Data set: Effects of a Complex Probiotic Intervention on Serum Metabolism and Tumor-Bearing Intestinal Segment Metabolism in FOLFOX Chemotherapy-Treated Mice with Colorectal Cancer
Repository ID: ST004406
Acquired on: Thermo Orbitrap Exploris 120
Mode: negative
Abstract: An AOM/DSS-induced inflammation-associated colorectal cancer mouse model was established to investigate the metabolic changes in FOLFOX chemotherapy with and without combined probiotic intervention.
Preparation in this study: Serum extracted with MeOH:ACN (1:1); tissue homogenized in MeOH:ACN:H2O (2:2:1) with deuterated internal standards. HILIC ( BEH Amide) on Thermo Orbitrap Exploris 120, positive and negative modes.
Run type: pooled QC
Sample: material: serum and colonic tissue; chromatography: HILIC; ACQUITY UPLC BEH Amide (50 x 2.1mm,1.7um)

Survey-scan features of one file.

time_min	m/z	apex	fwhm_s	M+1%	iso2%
3.50	248.998	2.8e5	3	-	-
3.50	164.038	2.5e5	4	-	-
3.50	116.928	2.4e5	18	-	-
3.50	630.959	1.9e5	8	-	-
3.50	331.001	1.9e5	3	-	-
3.50	429.992	1.8e5	7	-	-
3.50	614.929	1.5e5	7	-	-
3.51	204.033	4.6e5	3	-	-
3.51	344.957	2.8e5	9	-	-
3.52	161.045	1.9e6	3	7	-
3.52	273.120	2.8e5	3	-	-
3.52	472.104	1.9e5	3	-	-
3.52	301.043	1.7e5	3	-	-
3.53	390.100	4.6e5	3	-	-
3.53	661.040	4.5e5	3	20	-
3.53	577.057	3.6e5	3	-	-
3.53	637.078	2.5e5	4	-	-
3.53	743.042	2.3e5	3	-	-
3.53	683.021	1.8e5	3	-	-
3.53	571.129	1.6e5	3	-	-
3.53	261.054	1.6e5	4	-	-
3.53	601.019	1.6e5	3	-	-
3.53	719.082	1.5e5	3	-	-
3.54	249.046	1.9e6	4	9	-
3.54	167.043	1.8e6	4	5	-
3.54	391.070	1.6e6	5	13	6
3.54	309.067	1.5e6	4	9	-
3.54	473.073	1.2e6	5	15	-
3.54	413.052	1.0e6	5	13	-
3.54	395.115	9.8e5	3	13	-
3.54	127.051	9.6e5	3	-	-
3.54	477.118	9.1e5	3	18	-
3.54	331.049	8.5e5	3	-	-
3.54	495.055	8.1e5	4	12	-
3.54	559.120	6.9e5	3	21	-
3.54	555.075	6.4e5	4	16	-
3.54	499.099	5.0e5	3	-	-
3.54	417.097	4.4e5	2	-	-
3.54	579.037	4.3e5	3	21	-
3.54	581.102	4.2e5	2	-	-
3.54	123.902	4.1e5	81	-	-
3.54	289.038	4.0e5	3	-	-
3.54	335.094	3.9e5	3	-	-
3.54	202.083	3.7e5	3	-	-
3.54	641.124	3.6e5	3	-	-
3.54	371.041	3.5e5	3	-	-
3.54	563.165	3.4e5	2	-	-
3.54	497.034	3.4e5	3	-	-
3.54	481.162	2.9e5	2	-	-
3.54	528.203	2.7e5	4	-	-
3.54	665.084	2.4e5	2	-	-
3.54	286.101	2.3e5	3	-	-
3.54	319.077	2.2e5	4	-	-
3.54	747.087	2.2e5	3	-	-
3.54	146.059	1.9e5	3	-	-
3.54	229.043	1.9e5	4	-	-
3.54	347.023	1.9e5	8	-	-
3.54	429.025	1.7e5	9	-	-
3.54	723.126	1.7e5	3	-	-
3.54	583.082	1.6e5	2	-	-
3.54	439.079	1.6e5	3	-	-
3.54	519.016	1.5e5	3	-	-
3.54	511.028	1.5e5	8	-	-
3.54	476.047	1.5e5	6	-	-
3.54	489.047	1.4e5	7	-	-
3.54	225.064	1.4e5	3	-	-
3.55	265.020	1.7e5	8	-	-
3.55	282.120	1.5e5	3	-	-
3.56	231.059	1.1e6	4	5	-
3.56	299.096	9.4e5	4	11	-
3.56	102.056	6.7e5	4	-	-
3.56	142.998	3.2e5	5	-	-
3.56	350.043	2.7e5	7	-	-
3.56	518.094	2.6e5	3	-	-
3.56	381.099	2.3e5	3	-	-
3.56	346.053	2.3e5	5	-	-
3.56	436.091	1.8e5	3	-	-
3.56	108.093	1.8e5	3	-	-
3.56	278.051	1.6e5	5	-	-
3.56	487.177	1.6e5	5	-	-
3.56	600.098	1.5e5	3	-	-
3.56	354.088	1.4e5	3	-	-
3.56	540.076	1.4e5	4	-	-
3.57	216.023	1.6e6	6	-	-
3.57	186.038	9.9e5	6	-	-
3.57	258.070	6.9e5	4	-	-
3.57	213.049	6.3e5	7	-	-
3.57	245.113	5.5e5	3	-	-
3.57	259.104	4.9e5	3	-	-
3.57	432.046	3.2e5	7	-	-
3.57	377.054	3.2e5	7	-	-
3.57	235.030	3.0e5	7	-	-
3.57	459.057	2.5e5	7	-	-
3.57	463.102	2.3e5	3	-	-
3.57	144.027	2.0e5	6	-	-
3.57	245.088	2.0e5	2	-	-
3.57	295.051	2.0e5	7	-	-
3.57	399.036	2.0e5	6	-	-
3.57	545.105	2.0e5	3	-	-
3.57	514.049	1.8e5	5	-	-
